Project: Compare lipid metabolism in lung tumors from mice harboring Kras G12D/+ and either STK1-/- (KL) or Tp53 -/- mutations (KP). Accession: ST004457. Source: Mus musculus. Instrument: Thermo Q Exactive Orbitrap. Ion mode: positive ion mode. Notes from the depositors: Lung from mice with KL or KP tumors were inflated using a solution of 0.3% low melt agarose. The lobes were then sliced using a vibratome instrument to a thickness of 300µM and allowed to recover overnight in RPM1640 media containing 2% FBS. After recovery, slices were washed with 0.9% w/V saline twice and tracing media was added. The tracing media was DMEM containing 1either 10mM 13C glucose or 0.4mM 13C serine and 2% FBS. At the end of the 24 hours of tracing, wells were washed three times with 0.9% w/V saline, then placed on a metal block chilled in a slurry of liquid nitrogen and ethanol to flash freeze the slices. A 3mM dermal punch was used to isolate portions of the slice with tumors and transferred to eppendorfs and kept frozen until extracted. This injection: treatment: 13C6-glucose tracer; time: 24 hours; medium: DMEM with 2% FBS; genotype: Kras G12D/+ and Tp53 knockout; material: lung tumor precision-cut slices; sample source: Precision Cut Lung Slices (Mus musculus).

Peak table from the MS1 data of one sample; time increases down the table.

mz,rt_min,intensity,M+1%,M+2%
692.522,13.12,1.2e6,-,-
590.553,13.12,1.1e6,-,-
960.774,13.12,1.1e6,59,-
623.584,13.13,2.3e6,40,-
625.590,13.13,2.2e6,-,-
667.529,13.13,2.1e6,38,-
621.577,13.13,1.9e6,58,-
670.540,13.13,1.5e6,-,-
619.570,13.13,1.2e6,-,-
617.563,13.13,1.1e6,-,-
857.710,13.13,1.1e6,55,-
634.480,13.13,9.2e5,-,-
934.786,13.13,8.3e5,77,-
642.545,13.13,8.1e5,-,-
685.559,13.13,8.2e6,-,-
618.505,13.13,7.3e6,35,-
593.514,13.13,7.0e6,44,11
596.524,13.13,4.6e6,39,-
631.469,13.13,1.5e6,-,-
1194.828,13.13,8.0e5,-,-
849.655,13.13,7.9e5,-,-
931.842,13.14,5.0e6,48,-
924.789,13.14,3.7e6,26,-
927.731,13.14,2.8e6,-,-
846.621,13.14,2.7e6,-,-
588.547,13.14,1.5e6,-,-
649.519,13.14,1.2e6,-,-
821.742,13.14,9.8e5,-,-
711.575,13.14,9.7e5,-,-
620.573,13.14,8.9e5,-,-
912.834,13.14,8.2e5,-,-
847.670,13.14,7.8e5,-,-
810.636,13.14,7.5e5,-,-
842.655,13.15,3.1e6,-,-
1122.773,13.15,3.0e6,72,33
835.758,13.15,1.5e6,34,-
706.575,13.15,1.3e6,40,-
531.462,13.15,9.7e5,-,-
963.795,13.15,9.2e5,-,-
792.590,13.15,8.2e5,-,-
896.638,13.15,8.0e5,-,-
948.734,13.15,7.3e5,-,-
843.657,13.16,4.2e6,53,49
872.617,13.16,1.3e6,-,-
587.548,13.16,1.2e6,-,-
885.774,13.16,9.3e5,-,-
805.643,13.17,1.7e6,-,-
823.717,13.17,1.3e6,-,-
774.627,13.17,1.2e6,-,-
1177.829,13.17,8.7e5,60,-
606.582,13.17,7.3e5,-,-
802.632,13.18,6.5e6,50,19
751.631,13.18,4.2e6,40,17
986.789,13.18,1.2e6,67,38
783.600,13.19,4.1e6,42,23
668.521,13.19,1.5e6,-,-
864.708,13.19,9.9e5,-,-
960.735,13.20,1.4e6,73,-
646.539,13.20,4.5e6,37,-
914.664,13.20,1.9e6,65,-
643.529,13.21,4.9e6,49,12
620.597,13.21,2.1e6,52,-
665.511,13.21,1.9e6,44,-
802.572,13.21,1.6e6,45,-
828.666,13.21,1.4e6,59,-
1280.351,13.21,1.0e6,-,-
951.740,13.21,1.0e6,59,-
1028.864,13.21,8.1e5,-,-
698.254,13.22,3.1e6,60,35
796.739,13.22,9.6e5,-,-
618.546,13.22,9.1e5,-,-
664.623,13.23,6.5e6,43,15
625.519,13.23,2.7e6,44,-
1276.353,13.23,2.1e6,114,104
628.528,13.23,1.9e6,44,-
710.572,13.23,1.9e6,-,-
825.656,13.24,7.0e6,32,37
834.754,13.24,2.2e6,-,-
957.858,13.24,2.2e6,-,-
763.604,13.24,2.1e6,-,-
776.689,13.24,2.0e6,51,29
806.647,13.24,1.5e6,50,-
626.572,13.24,1.3e6,-,-
806.606,13.24,9.9e5,-,-
902.757,13.24,9.2e5,68,-
940.832,13.24,8.0e5,-,-
772.675,13.25,8.0e6,48,48
848.615,13.25,6.6e6,64,20
794.699,13.25,5.6e6,-,-
954.848,13.25,4.6e6,76,31
766.655,13.25,3.8e6,58,-
619.529,13.25,3.5e6,45,-
893.673,13.25,3.1e6,59,-
641.511,13.25,2.8e6,34,-
775.668,13.25,2.7e6,58,-
598.540,13.25,2.3e6,35,-
1136.803,13.25,2.1e6,56,31
604.602,13.25,2.0e6,48,-
644.521,13.25,1.7e6,39,-
608.527,13.25,1.4e6,39,-
713.582,13.25,1.2e6,48,-
959.864,13.25,9.8e5,-,-
860.805,13.25,9.5e5,-,-
806.737,13.25,9.5e5,-,-
988.926,13.25,9.2e5,-,-
735.598,13.25,9.0e5,-,-
666.545,13.25,8.8e5,-,-
1004.864,13.25,8.0e5,-,-
606.609,13.25,7.3e5,-,-
732.591,13.26,6.4e6,44,11
890.663,13.26,4.5e6,66,34
616.529,13.26,4.2e6,42,-
563.503,13.26,2.3e6,38,-
1074.773,13.26,2.3e6,59,-
902.729,13.26,2.1e6,-,-
796.702,13.26,1.7e6,-,-
582.582,13.26,1.5e6,50,-
614.587,13.26,1.2e6,-,-
882.790,13.26,1.0e6,70,-
566.513,13.26,9.0e5,-,-
695.573,13.26,8.8e5,72,-
916.833,13.26,8.2e5,-,-
673.591,13.26,7.2e5,64,-
604.529,13.27,7.5e6,45,8
718.610,13.27,2.9e6,63,-
622.539,13.27,1.9e6,49,-
777.648,13.27,1.8e6,44,-
622.613,13.27,1.4e6,37,39
745.621,13.27,1.4e6,41,-
632.597,13.27,1.2e6,49,-
540.535,13.27,9.1e5,-,-
895.680,13.27,1.3e6,-,-
682.634,13.27,1.1e6,-,-
793.691,13.29,5.5e6,-,-
782.607,13.29,3.7e6,54,-
797.701,13.29,2.6e6,45,109
801.685,13.29,2.3e6,68,23
785.618,13.29,1.9e6,41,-
689.582,13.29,1.9e6,-,-
807.738,13.29,8.6e5,-,-
801.715,13.30,3.5e6,45,79
630.618,13.30,2.2e6,52,-
850.667,13.30,1.6e6,-,-
846.638,13.30,1.3e6,62,-
795.698,13.31,2.9e6,-,-
792.670,13.31,1.9e6,26,-
648.629,13.31,1.9e6,61,-
805.730,13.31,1.6e6,-,-
822.718,13.31,1.1e6,-,-
828.646,13.31,9.0e5,-,-
873.688,13.31,8.4e5,-,-
826.624,13.31,7.6e5,-,-
869.674,13.32,3.2e6,-,-
686.571,13.32,3.0e6,49,-
1574.330,13.32,2.1e6,138,71
690.586,13.32,9.0e5,55,-
1588.317,13.33,7.4e5,-,-
771.638,13.34,8.3e6,49,13
748.586,13.34,1.7e6,-,-
827.731,13.34,3.3e6,-,-
823.716,13.34,3.2e6,52,103
852.646,13.34,1.7e6,-,-
1649.347,13.34,1.1e6,-,-
1547.245,13.34,1.0e6,81,-
830.606,13.34,8.8e5,-,-
831.607,13.34,7.6e5,-,-
1593.267,13.36,1.3e6,92,73
1635.418,13.36,1.2e6,122,87
763.593,13.36,1.1e6,-,-
1027.777,13.36,8.1e5,-,-
833.156,13.37,9.6e5,-,-
1648.344,13.37,7.5e5,-,-
782.596,13.38,2.2e6,-,-
825.748,13.38,1.1e6,-,-
749.589,13.38,8.9e5,-,-
872.685,13.38,8.7e5,-,-
848.650,13.39,2.8e6,53,-
1026.775,13.40,8.2e5,-,-
793.643,13.41,5.3e6,-,-
756.589,13.41,4.1e6,-,-
824.614,13.41,3.3e6,51,-
1604.311,13.41,7.3e5,-,-
870.675,13.41,1.8e6,87,-
722.680,13.43,3.3e6,-,-
794.644,13.43,2.9e6,62,-
851.640,13.43,2.4e6,-,-
757.594,13.43,2.3e6,-,-
799.640,13.43,1.2e6,-,-
803.663,13.43,1.0e6,-,-
866.663,13.44,6.3e6,51,31
626.635,13.44,1.7e6,-,-
608.625,13.44,1.6e6,-,-
782.607,13.45,4.3e6,-,-
789.621,13.45,1.6e6,-,-
725.530,13.45,1.2e6,-,-
614.572,13.45,1.1e6,-,-
784.612,13.45,8.1e5,-,-
974.808,13.45,7.9e5,-,-
609.617,13.46,5.8e6,55,-
874.670,13.46,1.0e6,-,-
597.577,13.47,7.1e6,60,-
561.537,13.47,6.3e6,-,-
607.611,13.47,4.9e6,47,-
806.607,13.47,3.6e6,56,-
595.509,13.47,2.7e6,-,-
821.665,13.47,2.0e6,-,-
648.555,13.47,1.4e6,48,-
958.862,13.47,1.4e6,-,-
1163.013,13.47,1.2e6,72,-
851.708,13.47,9.9e5,-,-
602.533,13.47,7.8e5,-,-
883.793,13.47,7.8e5,-,-
880.748,13.47,7.7e5,-,-
580.600,13.47,8.6e6,32,-
569.514,13.47,8.4e6,38,11
572.524,13.47,7.2e6,36,-
611.624,13.47,6.8e6,46,-
613.631,13.47,5.6e6,54,-
819.658,13.47,5.2e6,-,-
558.527,13.47,5.1e6,-,-
774.601,13.47,4.8e6,49,20
603.598,13.47,4.8e6,49,-
605.604,13.47,4.7e6,53,-
615.637,13.47,4.4e6,28,-
582.607,13.47,4.4e6,23,-
595.570,13.47,4.4e6,-,-
972.801,13.47,3.5e6,72,-
596.574,13.47,3.2e6,-,-
617.644,13.47,2.4e6,22,28
607.470,13.47,2.0e6,35,-
828.735,13.47,1.7e6,-,-
594.567,13.47,1.6e6,-,-
604.539,13.47,1.4e6,-,-
584.564,13.47,1.1e6,-,-
606.545,13.47,8.9e5,-,-
616.579,13.47,7.7e5,-,-
821.710,13.48,4.4e6,36,-
593.564,13.48,2.5e6,-,-
584.614,13.48,1.5e6,-,-
610.480,13.48,1.5e6,-,-
1160.003,13.48,9.6e5,63,-
842.712,13.49,6.7e6,-,-
594.506,13.49,6.2e6,-,-
559.530,13.49,3.9e6,-,-
844.721,13.49,3.5e6,-,-
794.708,13.49,3.3e6,-,-
509.493,13.49,3.2e6,43,-
831.743,13.49,2.4e6,36,49
829.736,13.49,2.4e6,-,-
783.609,13.49,2.3e6,-,-
786.682,13.49,1.9e6,-,-
924.791,13.49,1.6e6,-,-
624.556,13.49,1.6e6,47,-
824.704,13.49,1.5e6,-,-
796.717,13.49,1.5e6,-,-
645.545,13.49,1.4e6,39,-
836.697,13.49,1.3e6,-,-
758.605,13.49,1.0e6,55,-
544.530,13.49,1.0e6,49,-
787.605,13.49,1.0e6,-,-
627.566,13.49,1.0e6,-,-
596.512,13.49,8.9e5,-,-
879.744,13.49,8.6e5,-,-
887.825,13.49,7.8e5,-,-
800.653,13.50,5.7e6,43,15
792.702,13.51,6.3e6,-,-
527.504,13.51,2.0e6,39,-
797.654,13.51,9.3e5,-,-
725.396,13.52,4.0e6,38,-
820.662,13.52,2.6e6,-,-
830.742,13.52,1.6e6,-,-
549.487,13.52,1.5e6,-,-
624.629,13.52,1.3e6,45,-
1051.778,13.52,9.2e5,-,-
822.666,13.52,8.5e5,-,-
941.834,13.52,7.5e5,-,-
926.780,13.53,1.6e6,59,-
840.574,13.53,7.6e5,-,-
642.579,13.54,1.2e6,-,-
956.739,13.54,8.3e5,-,-
974.750,13.54,7.3e6,54,23
668.655,13.54,1.5e6,59,-
1050.773,13.54,1.4e6,-,-
606.599,13.54,9.3e5,-,-
830.708,13.55,4.9e6,55,15
917.699,13.55,4.7e6,74,24
836.727,13.55,4.5e6,51,37
900.781,13.55,3.1e6,19,-
723.684,13.55,1.9e6,-,-
845.722,13.55,1.5e6,-,-
938.792,13.55,1.5e6,80,35
624.611,13.55,1.2e6,-,-
852.743,13.55,8.7e5,-,-
843.716,13.56,4.9e6,-,-
861.681,13.56,3.8e6,46,20
812.696,13.56,2.1e6,-,-
579.582,13.56,8.5e5,-,-
569.533,13.56,7.2e5,-,-
800.616,13.57,5.1e6,54,19
903.732,13.57,3.5e6,-,-
859.757,13.58,5.8e6,-,-
833.710,13.58,5.3e6,47,17
850.668,13.58,2.8e6,47,-
650.644,13.58,1.7e6,46,-
712.587,13.58,1.1e6,-,-
926.759,13.58,9.8e5,-,-
647.500,13.59,3.9e6,41,-
568.530,13.59,1.8e6,-,-
798.681,13.60,3.4e6,50,-
806.709,13.60,2.2e6,-,-
786.692,13.60,2.2e6,36,-
826.667,13.60,1.7e6,-,-
808.713,13.60,9.4e5,-,-
803.730,13.60,7.9e5,-,-
804.702,13.61,7.9e6,-,-
832.240,13.61,4.3e6,61,52
848.614,13.61,2.3e6,-,-
860.759,13.61,1.7e6,50,-
762.528,13.61,1.2e6,-,-
780.671,13.61,1.1e6,60,-
904.735,13.61,1.0e6,-,-
862.743,13.61,1.0e6,-,-
624.596,13.61,8.4e5,-,-
793.698,13.61,5.4e6,-,-
617.511,13.61,3.9e6,42,19
598.540,13.61,2.8e6,39,-
795.705,13.61,1.8e6,-,-
1547.332,13.61,1.6e6,85,-
592.569,13.61,1.4e6,44,-
623.593,13.61,9.6e5,-,-
594.576,13.61,8.2e5,-,-
595.529,13.62,3.9e6,49,-
620.521,13.62,3.3e6,36,-
705.661,13.62,2.7e6,50,-
1314.201,13.62,2.2e6,80,56
651.629,13.62,2.1e6,-,-
610.592,13.62,2.0e6,-,-
627.606,13.62,1.7e6,-,-
590.563,13.62,1.3e6,-,-
761.588,13.62,1.3e6,-,-
634.622,13.62,1.0e6,47,61
799.718,13.62,1.0e6,48,-
664.578,13.62,9.7e5,-,-
856.723,13.62,9.6e5,79,-
845.673,13.63,3.6e6,-,-
890.663,13.63,2.4e6,60,-
1292.220,13.63,2.2e6,108,53
684.568,13.63,2.2e6,57,-
859.727,13.63,2.0e6,63,24
666.585,13.63,1.9e6,55,-
652.633,13.63,1.6e6,-,-
827.671,13.63,1.3e6,-,-
588.556,13.63,9.3e5,-,-
849.619,13.63,9.1e5,-,-
759.637,13.64,8.5e5,-,-
805.738,13.64,8.4e5,-,-
797.711,13.64,8.3e5,-,-
874.632,13.65,1.9e6,69,-
611.595,13.65,1.4e6,-,-
933.810,13.66,1.4e6,-,-
820.739,13.66,9.2e5,-,-
645.544,13.66,7.6e5,-,-
1002.774,13.67,2.2e6,63,25
847.680,13.67,1.4e6,50,-
824.616,13.68,7.2e6,54,17
640.624,13.68,3.3e6,46,-
906.820,13.68,1.6e6,45,-
828.744,13.68,1.3e6,-,-
1076.789,13.68,1.2e6,83,-
860.820,13.68,1.2e6,-,-
982.785,13.68,8.2e5,-,-
761.578,13.68,8.1e5,-,-
826.737,13.68,7.8e5,-,-
827.740,13.68,1.3e6,-,-
829.747,13.68,1.3e6,56,63
869.849,13.68,1.0e6,-,-
915.727,13.68,9.6e5,-,-
554.523,13.68,7.5e5,-,-
837.682,13.69,7.9e6,56,-
916.678,13.69,3.1e6,48,-
917.732,13.69,2.3e6,52,33
689.581,13.70,7.0e6,46,13
823.666,13.70,5.7e6,43,17
821.720,13.70,3.9e6,43,41
535.508,13.70,3.3e6,38,-
805.701,13.70,3.0e6,-,-
865.836,13.70,2.7e6,-,-
669.545,13.70,2.5e6,51,-
846.677,13.70,2.3e6,-,-
867.842,13.70,2.2e6,-,-
570.545,13.70,2.2e6,42,-
861.823,13.70,2.2e6,69,-
932.807,13.70,2.0e6,-,-
825.734,13.70,1.7e6,-,-
807.704,13.70,1.3e6,-,-
869.673,13.70,9.5e5,-,-
958.785,13.70,8.6e5,-,-
900.801,13.71,7.1e6,74,35
908.769,13.71,5.2e6,63,-
880.775,13.71,3.3e6,74,-
